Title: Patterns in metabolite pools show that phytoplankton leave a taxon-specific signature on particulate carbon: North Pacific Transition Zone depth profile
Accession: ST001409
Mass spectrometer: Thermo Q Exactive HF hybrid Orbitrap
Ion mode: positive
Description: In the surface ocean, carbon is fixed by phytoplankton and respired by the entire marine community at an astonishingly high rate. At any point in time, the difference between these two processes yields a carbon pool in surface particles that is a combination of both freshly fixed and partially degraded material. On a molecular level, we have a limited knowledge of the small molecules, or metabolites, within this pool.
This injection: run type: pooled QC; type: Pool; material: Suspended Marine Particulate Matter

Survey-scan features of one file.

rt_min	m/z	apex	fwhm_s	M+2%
2.26	359.229	6.5e4	5	-
2.26	149.071	6.3e4	11	-
2.26	135.080	6.1e4	10	-
2.26	204.088	5.9e4	4	-
2.26	141.102	5.6e4	23	-
2.26	187.097	5.5e4	18	-
2.26	362.217	5.4e4	11	-
2.26	147.055	5.4e4	15	-
2.26	216.124	5.4e4	23	-
2.26	136.062	5.1e4	33	-
2.26	93.070	4.8e4	15	-
2.26	195.113	4.8e4	38	-
2.26	245.150	4.6e4	28	-
2.26	194.093	4.6e4	32	-
2.26	202.108	4.5e4	38	-
2.26	111.081	4.1e4	7	-
2.26	288.192	4.0e4	9	-
2.26	208.108	4.0e4	87	-
2.26	246.170	3.9e4	9	-
2.26	183.113	3.8e4	9	-
2.26	109.065	3.5e4	6	-
2.28	282.170	1.7e5	6	-
2.28	148.087	1.6e5	36	-
2.28	170.118	1.5e5	23	-
2.28	196.144	1.5e5	4	-
2.28	191.093	1.3e5	6	-
2.28	154.097	1.3e5	20	-
2.28	189.113	1.2e5	133	-
2.28	187.108	1.1e5	6	-
2.28	166.086	1.1e5	9	-
2.28	120.081	1.0e5	5	-
2.28	231.124	1.0e5	10	-
2.28	137.071	9.6e4	47	-
2.28	180.113	9.5e4	26	-
2.28	156.102	9.4e4	6	-
2.28	176.082	9.0e4	7	-
2.28	178.097	8.6e4	19	-
2.28	134.071	8.4e4	83	-
2.28	142.123	8.2e4	26	-
2.28	270.134	8.0e4	5	-
2.28	167.081	7.8e4	22	-
2.28	150.066	7.1e4	8	-
2.28	210.112	7.1e4	11	-
2.28	181.097	6.8e4	42	-
2.28	178.086	6.7e4	5	-
2.28	177.113	6.7e4	36	-
2.28	256.166	6.6e4	15	-
2.28	155.118	6.6e4	4	-
2.28	300.181	6.2e4	6	-
2.28	233.150	6.0e4	8	-
2.28	128.107	6.0e4	18	-
2.28	230.103	6.0e4	4	-
2.28	154.080	6.0e4	4	-
2.28	267.134	5.9e4	4	-
2.28	152.071	5.9e4	13	-
2.28	225.134	5.8e4	6	-
2.28	129.070	5.6e4	9	-
2.28	169.108	5.6e4	19	-
2.28	175.087	5.5e4	59	-
2.28	246.134	5.5e4	56	-
2.28	166.109	5.5e4	10	-
2.28	154.086	5.4e4	21	-
2.28	163.087	5.4e4	51	-
2.28	210.124	5.2e4	5	-
2.28	170.129	5.1e4	27	-
2.28	127.075	5.1e4	10	-
2.28	114.055	5.0e4	122	-
2.28	221.128	5.0e4	309	-
2.28	289.176	5.0e4	4	-
2.28	138.091	4.9e4	191	-
2.28	144.102	4.8e4	54	-
2.28	164.093	4.7e4	95	-
2.28	234.134	4.6e4	18	-
2.28	115.087	4.6e4	26	-
2.28	243.134	4.6e4	19	-
2.28	288.144	4.6e4	59	-
2.28	244.155	4.4e4	7	-
2.28	244.263	4.4e4	27	-
2.28	191.129	4.2e4	44	-
2.28	219.124	4.2e4	151	-
2.28	209.128	4.1e4	14	-
2.28	106.065	4.1e4	30	-
2.28	107.086	4.0e4	6	-
2.28	225.123	3.9e4	28	-
2.28	179.081	3.7e4	7	-
2.28	242.284	3.6e4	36	-
2.28	209.103	3.5e4	4	-
2.28	120.056	3.4e4	7	-
2.28	265.143	3.3e4	5	-
2.29	142.098	1.4e5	7	-
2.29	187.004	1.2e5	5	-
2.29	142.086	1.1e5	403	-
2.29	380.174	1.1e5	9	-
2.29	173.128	9.0e4	4	-
2.29	82.066	7.8e4	18	-
2.29	131.082	7.3e4	20	-
2.29	177.077	6.7e4	23	-
2.29	169.097	6.0e4	32	-
2.29	145.097	5.1e4	36	-
2.29	190.072	4.8e4	7	-
2.29	158.081	4.4e4	75	-
2.29	139.075	4.4e4	6	-
2.29	126.055	4.3e4	29	-
2.29	189.002	4.3e4	23	-
2.29	188.118	4.1e4	13	-
2.29	176.093	3.9e4	16	-
2.29	90.055	3.8e4	21	-
2.29	71.061	3.5e4	32	-
2.29	156.113	3.4e4	30	-
2.29	93.045	3.4e4	14	-
2.31	394.189	1.3e5	6	-
2.31	84.056	1.1e5	7	-
2.31	330.264	8.1e4	7	-
2.31	259.255	8.0e4	11	-
2.31	197.129	6.6e4	8	-
2.31	134.118	6.2e4	96	-
2.31	172.097	5.9e4	22	-
2.31	162.066	4.2e4	5	-
2.31	89.080	3.6e4	31	-
2.32	124.041	1.7e5	11	-
2.32	165.062	8.0e4	54	-
2.32	329.280	5.9e4	37	-
2.32	166.046	5.4e4	46	-
2.32	82.014	4.9e4	16	-
2.32	94.547	4.8e4	24	-
2.32	168.088	4.6e4	12	-
2.32	276.093	4.5e4	39	-
2.32	257.113	3.8e4	19	-
2.32	299.161	3.8e4	26	-
2.32	100.051	3.5e4	27	-
2.32	132.138	2.9e4	7	-
2.34	135.067	1.0e5	46	-
2.34	151.035	6.4e4	24	-
2.34	275.143	4.8e4	192	-
2.34	113.084	3.8e4	85	-
2.34	143.049	3.6e4	19	-
2.36	105.066	6.1e4	229	-
2.36	97.992	4.9e4	32	-
2.36	329.125	4.8e4	33	-
2.36	166.050	3.9e4	12	-
2.36	234.098	2.8e4	10	-
2.37	156.077	1.1e5	210	-
2.37	434.168	1.0e5	34	-
2.37	657.256	8.8e4	26	-
2.37	256.300	5.3e4	87	-
2.37	131.162	4.2e4	48	-
2.37	867.339	3.6e4	19	-
2.37	148.039	3.5e4	5	-
2.39	126.078	9.8e4	152	-
2.39	539.712	6.1e4	21	-
2.39	435.167	4.9e4	26	-
2.39	329.622	4.9e4	14	-
2.39	135.092	3.5e4	9	-
2.40	147.113	5.5e4	35	-
2.40	261.160	5.3e4	36	-
2.40	336.147	4.9e4	13	-
2.40	174.103	3.2e4	11	-
2.42	328.624	1.3e5	33	-
2.42	87.056	1.0e5	537	-
2.42	550.709	8.9e4	33	-
2.42	578.274	4.4e4	19	-
2.42	120.066	3.8e4	27	-
2.42	362.068	3.5e4	13	-
2.43	198.079	8.8e4	9	-
2.43	165.071	7.4e4	30	-
2.43	180.044	5.5e4	34	-
2.43	323.175	5.1e4	30	-
2.43	214.127	4.4e4	36	-
2.43	222.149	4.1e4	21	-
2.43	193.002	3.8e4	57	-
2.43	154.072	3.2e4	15	-
2.43	181.031	3.0e4	10	-
2.45	339.621	6.4e4	18	-
2.45	124.112	5.8e4	28	-
2.45	277.088	4.9e4	32	-
2.45	212.895	4.0e4	58	-
2.45	89.035	3.4e4	14	-
2.46	188.128	1.1e5	19	-
2.46	192.138	3.8e4	30	-
2.46	189.123	3.6e4	8	-
2.46	195.107	3.0e4	12	-
2.46	461.139	3.0e4	15	-
2.48	89.071	1.4e5	36	-
2.48	124.041	1.3e5	22	-
2.48	119.086	1.2e5	7	-
2.48	274.057	7.1e4	29	-
2.48	421.200	5.9e4	26	-
2.48	658.250	4.5e4	13	-
2.48	211.299	4.0e4	31	-
2.48	279.019	3.5e4	23	-
2.48	551.707	3.2e4	5	-
2.48	242.158	3.0e4	12	-
2.49	382.200	5.1e4	91	-
2.51	158.096	3.6e4	18	-
2.52	107.086	3.6e4	16	-
2.52	60.056	2.9e4	6	-
2.54	143.067	4.4e4	42	-
2.54	63.058	4.2e4	189	-
2.54	60.064	3.0e4	5	-
2.54	215.103	2.9e4	6	-
2.55	540.213	3.9e4	26	-
2.55	111.081	3.0e4	6	-
2.57	260.113	1.3e5	31	-
2.58	119.086	7.4e4	16	-
2.58	176.118	4.3e4	142	-
2.58	399.394	3.0e4	21	-
2.60	229.191	2.9e4	15	-
2.61	256.263	3.3e4	26	-
2.61	93.045	2.8e4	11	-
2.63	445.665	3.7e4	29	-
2.64	241.003	3.4e4	36	-
2.64	447.161	3.1e4	7	-
2.66	177.102	3.3e4	18	-
2.67	151.091	4.0e4	13	-
2.69	130.967	1.0e5	180	-
2.69	115.095	3.1e4	8	-
2.69	341.919	2.9e4	14	-
2.70	110.080	4.3e4	27	-
2.70	240.171	4.0e4	113	-
2.70	269.035	3.4e4	31	-
2.70	203.129	3.4e4	17	-
2.72	90.055	3.3e4	13	-
2.72	242.158	3.1e4	11	-
2.72	135.092	2.9e4	14	-
2.74	551.209	3.8e4	16	-
2.74	115.087	3.6e4	44	-
2.74	89.035	3.1e4	11	-
2.74	156.138	3.0e4	40	-
2.74	182.129	2.9e4	10	-
2.75	132.965	5.0e4	60	-
2.75	122.547	4.2e4	29	-
2.75	227.212	3.1e4	7	-
2.75	375.960	2.8e4	12	-
2.77	113.035	2.9e4	9	-
2.78	97.040	1.5e5	27	-
2.78	126.078	8.9e4	64	-
2.78	177.055	2.9e4	10	-
2.81	153.139	4.3e4	61	-
2.83	298.274	3.0e4	5	-
2.86	119.086	5.3e4	9	-
2.86	279.019	4.1e4	15	-
2.86	158.096	3.2e4	13	-
2.87	167.101	3.8e4	16	-
2.87	266.007	3.1e4	28	-
2.87	206.129	3.1e4	20	-
2.87	244.133	3.0e4	26	-
2.87	262.144	3.0e4	18	-
2.89	331.201	3.4e4	53	-
2.89	326.925	3.3e4	39	-
2.89	126.055	2.9e4	12	-
2.89	98.097	2.9e4	14	-
2.89	227.212	2.8e4	16	-
2.90	199.144	3.3e4	6	-
2.90	318.170	3.3e4	10	-
2.90	406.222	3.3e4	50	-
2.90	492.323	3.2e4	9	-
2.90	299.161	3.1e4	29	-
2.92	213.094	1.4e5	53	-
2.92	270.134	1.4e5	25	-
2.92	154.086	3.5e4	36	-
2.92	169.134	3.0e4	6	-
2.92	176.093	3.0e4	11	-
2.92	415.211	2.9e4	8	-
2.92	278.248	2.8e4	18	-
2.93	312.909	7.9e4	68	-
2.93	435.167	4.6e4	24	-
2.93	237.123	4.2e4	24	-
2.93	256.263	4.0e4	152	-
2.93	398.994	3.9e4	58	-
2.93	275.937	3.7e4	26	-
2.93	288.144	3.4e4	46	-
2.93	283.165	3.4e4	34	-
2.93	100.051	3.2e4	29	-
2.93	186.222	3.0e4	22	-
2.93	177.102	2.8e4	5	-
2.95	168.096	7.7e4	20	-
2.95	179.118	5.2e4	99	-
2.95	117.102	3.4e4	30	-
2.95	152.118	3.3e4	57	-
2.95	174.103	3.3e4	19	-
2.95	139.988	3.0e4	16	-
2.95	242.158	2.9e4	4	-
2.96	329.125	3.5e4	17	-
2.96	71.061	3.2e4	10	-
2.96	114.128	3.0e4	15	-
2.96	227.501	2.9e4	19	-
2.98	112.062	3.1e4	6	-
2.98	210.124	3.0e4	19	-
2.98	209.128	2.9e4	34	-
2.98	488.843	2.9e4	11	-
3.02	64.065	3.5e4	15	-
3.02	214.127	3.3e4	19	-
3.02	367.952	3.1e4	17	-
3.02	90.055	2.9e4	17	-
3.04	284.197	2.9e4	23	-
3.06	166.061	5.8e4	17	-
3.06	269.035	3.3e4	6	-
3.07	198.079	9.3e4	11	-
3.07	278.211	8.0e4	402	-
3.07	259.132	3.8e4	6	-
3.07	133.076	3.3e4	33	-
3.07	155.107	2.9e4	16	-
3.09	284.149	1.3e5	19	-
3.09	129.139	4.2e4	91	-
3.09	183.113	3.7e4	13	-
3.09	432.238	3.4e4	38	-
3.09	189.002	3.3e4	12	-
3.09	323.851	2.8e4	12	-
3.10	102.075	4.4e4	254	-
3.10	166.117	2.9e4	27	-
3.12	188.118	3.4e4	14	-
3.12	119.086	3.3e4	14	-
3.12	203.129	3.2e4	10	-
3.12	169.133	3.2e4	20	-
3.12	152.107	3.1e4	8	-
3.12	415.211	3.1e4	10	-
3.12	197.128	3.1e4	6	-
3.12	308.196	3.0e4	8	-
3.13	336.181	7.7e4	258	-
3.13	162.103	7.5e4	434	-
3.13	244.119	3.9e4	32	-
3.13	94.547	3.8e4	15	-
3.13	551.209	3.7e4	31	-
3.13	161.082	3.1e4	17	-
3.13	244.191	3.0e4	33	-
3.15	354.940	1.1e5	69	-
3.15	124.041	8.1e4	31	-
3.15	242.223	7.9e4	84	-
3.15	216.124	4.0e4	49	-
3.15	169.108	3.5e4	14	-
3.15	375.960	3.4e4	23	-
3.15	445.665	3.1e4	9	-
3.16	203.139	1.0e5	15	-
3.16	416.987	5.8e4	68	-
3.16	150.091	3.5e4	118	-
3.16	201.113	3.0e4	7	-
3.18	226.180	4.7e4	57	-
3.18	243.134	3.6e4	11	-
3.19	211.108	3.2e4	18	-
3.19	165.139	3.1e4	15	-
3.21	314.908	3.3e4	5	-
3.21	328.202	3.1e4	7	-
3.21	492.324	3.1e4	6	-
3.21	115.095	2.8e4	9	-
3.22	339.920	6.1e4	100	-
3.22	193.144	4.6e4	266	-
3.22	161.096	4.2e4	162	-
3.22	227.212	3.9e4	5	-
3.22	867.338	3.0e4	8	-
3.22	264.159	2.8e4	12	-
3.24	110.080	3.5e4	15	-
3.24	220.133	3.1e4	6	-
3.27	105.954	9.5e4	66	-
3.27	281.888	4.5e4	58	-
3.27	341.918	3.4e4	17	-
3.27	245.150	3.1e4	24	-
3.28	150.112	1.3e5	16	-
3.28	167.007	9.2e4	61	-
3.28	145.979	7.8e4	68	-
3.28	283.819	3.6e4	6	-
3.28	203.129	3.0e4	5	-
3.30	192.888	1.6e5	47	-
3.30	219.899	9.9e4	53	-
3.30	456.884	8.3e4	55	-
3.30	413.778	6.9e4	10	-
3.30	234.912	5.1e4	25	-
3.30	143.067	3.4e4	29	-
3.31	165.008	1.7e5	68	-
3.31	194.886	1.4e5	48	-
3.31	414.989	1.2e5	99	-
3.31	221.897	1.1e5	51	-
3.31	277.890	1.0e5	63	-
3.31	373.962	8.3e4	58	-
3.31	458.883	6.8e4	43	-
3.31	315.043	5.4e4	50	-
3.31	328.842	5.3e4	37	-
3.31	236.910	5.2e4	44	-
3.31	415.776	5.1e4	10	-
3.31	400.973	4.4e4	61	-
3.31	411.780	4.3e4	12	-
3.31	277.935	3.9e4	21	-
3.31	211.299	3.3e4	7	-
3.31	275.936	3.3e4	7	-
3.31	253.941	3.2e4	10	-
3.31	533.800	3.0e4	9	-
3.33	187.004	6.6e4	49	-
3.33	446.865	6.1e4	22	-
3.33	314.908	3.9e4	6	-
3.33	229.155	3.6e4	29	-
3.33	147.977	3.6e4	48	-
3.33	196.885	3.1e4	11	-
3.34	279.889	1.1e5	68	-
3.34	177.077	3.7e4	11	-
3.34	126.055	3.6e4	44	-
3.34	189.002	3.5e4	7	-
3.34	415.211	3.1e4	21	-
3.34	228.232	2.9e4	5	-
3.34	562.890	2.8e4	5	-
3.36	196.144	4.4e4	167	-
3.36	152.057	3.1e4	15	-
